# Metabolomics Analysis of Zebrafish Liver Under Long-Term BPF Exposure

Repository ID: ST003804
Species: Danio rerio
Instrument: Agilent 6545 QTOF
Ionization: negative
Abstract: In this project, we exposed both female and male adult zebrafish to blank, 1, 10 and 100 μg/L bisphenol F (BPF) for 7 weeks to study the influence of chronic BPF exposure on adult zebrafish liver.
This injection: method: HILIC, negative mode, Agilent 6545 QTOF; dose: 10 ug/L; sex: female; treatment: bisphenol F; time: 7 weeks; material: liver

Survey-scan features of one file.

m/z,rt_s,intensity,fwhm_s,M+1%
319.0,393,8.5e2,9,-
337.1,393,6.3e2,10,-
114.0,393,5.6e2,7,-
487.2,394,1.4e3,6,-
173.0,394,8.1e2,7,-
87.0,394,5.6e2,15,-
146.0,395,1.8e3,8,-
473.2,395,1.1e3,6,-
496.2,395,6.2e2,4,-
305.0,395,5.6e2,4,-
191.0,396,1.7e3,13,-
129.0,396,1.2e3,11,-
341.1,396,8.8e2,24,-
116.9,396,4.8e2,14,-
161.0,397,3.2e3,10,-
664.1,397,2.8e3,7,26
104.0,397,1.2e3,10,-
286.1,397,8.0e2,7,-
209.0,397,6.7e2,11,-
688.2,398,9.6e2,6,-
693.1,399,8.0e2,5,-
175.0,399,5.6e2,5,-
252.0,399,5.4e2,5,-
424.0,399,4.6e2,4,-
346.1,400,2.4e4,7,10
458.1,400,8.9e2,4,-
453.1,400,6.6e2,5,-
236.0,401,1.4e3,7,-
111.0,402,5.1e3,7,-
79.0,402,3.1e3,8,-
653.1,402,2.0e3,6,25
418.1,402,1.4e3,7,-
173.0,403,1.0e3,10,-
272.1,404,5.7e2,9,-
306.1,405,1.3e5,8,7
613.2,405,2.3e3,8,27
152.5,405,8.3e2,8,-
128.0,408,1.2e3,9,-
146.0,409,4.3e4,9,4
102.1,409,1.9e3,10,-
766.1,409,7.1e2,7,-
969.2,409,5.6e2,7,-
662.1,410,8.2e3,8,20
540.1,410,2.4e3,8,16
179.1,410,7.2e2,22,-
382.6,410,6.1e2,8,-
293.1,410,5.7e2,7,-
809.2,410,4.6e2,6,-
488.2,411,2.4e3,9,20
131.1,412,1.9e3,8,-
214.1,412,1.7e3,8,-
321.1,412,5.3e2,6,-
281.0,413,4.7e2,4,-
474.1,415,1.5e3,4,-
83.0,415,4.8e2,7,-
174.0,416,3.2e3,6,-
252.0,416,2.2e3,5,-
194.9,416,4.5e2,4,-
193.0,417,4.4e2,5,-
132.0,421,4.9e4,11,4
88.0,421,2.5e3,11,-
115.0,421,8.2e2,10,-
167.0,422,2.2e3,8,-
124.0,422,1.2e3,5,-
103.0,422,6.5e2,22,-
244.1,423,4.0e4,8,5
97.0,423,3.4e4,8,-
182.1,423,9.0e3,8,6
79.0,423,5.3e3,8,-
96.0,423,3.2e3,8,-
228.1,423,3.1e3,8,-
123.0,423,2.8e3,8,-
168.0,423,1.4e3,8,-
280.0,423,1.2e3,7,-
548.2,423,1.1e3,9,-
427.1,423,9.6e2,8,-
152.0,423,8.0e2,8,-
365.1,423,6.1e2,7,-
731.3,423,6.0e2,7,-
914.3,423,4.3e2,5,-
117.0,426,7.4e3,7,-
154.1,427,1.2e3,11,-
134.0,428,8.6e2,8,-
168.0,429,1.1e3,12,-
171.0,430,5.5e3,8,-
209.0,430,6.8e2,8,-
84.0,432,5.3e3,515,-
558.1,433,7.1e3,7,14
323.0,433,3.8e3,7,-
147.0,433,2.5e3,9,-
495.0,433,6.4e2,4,-
229.0,433,6.0e2,6,-
145.0,436,8.2e3,8,5
101.0,436,2.1e3,8,-
649.2,436,5.3e2,4,-
179.1,437,5.5e2,27,-
169.0,437,5.0e2,6,-
91.0,438,2.0e3,41,-
487.1,439,9.0e2,8,-
606.1,441,2.6e4,7,13
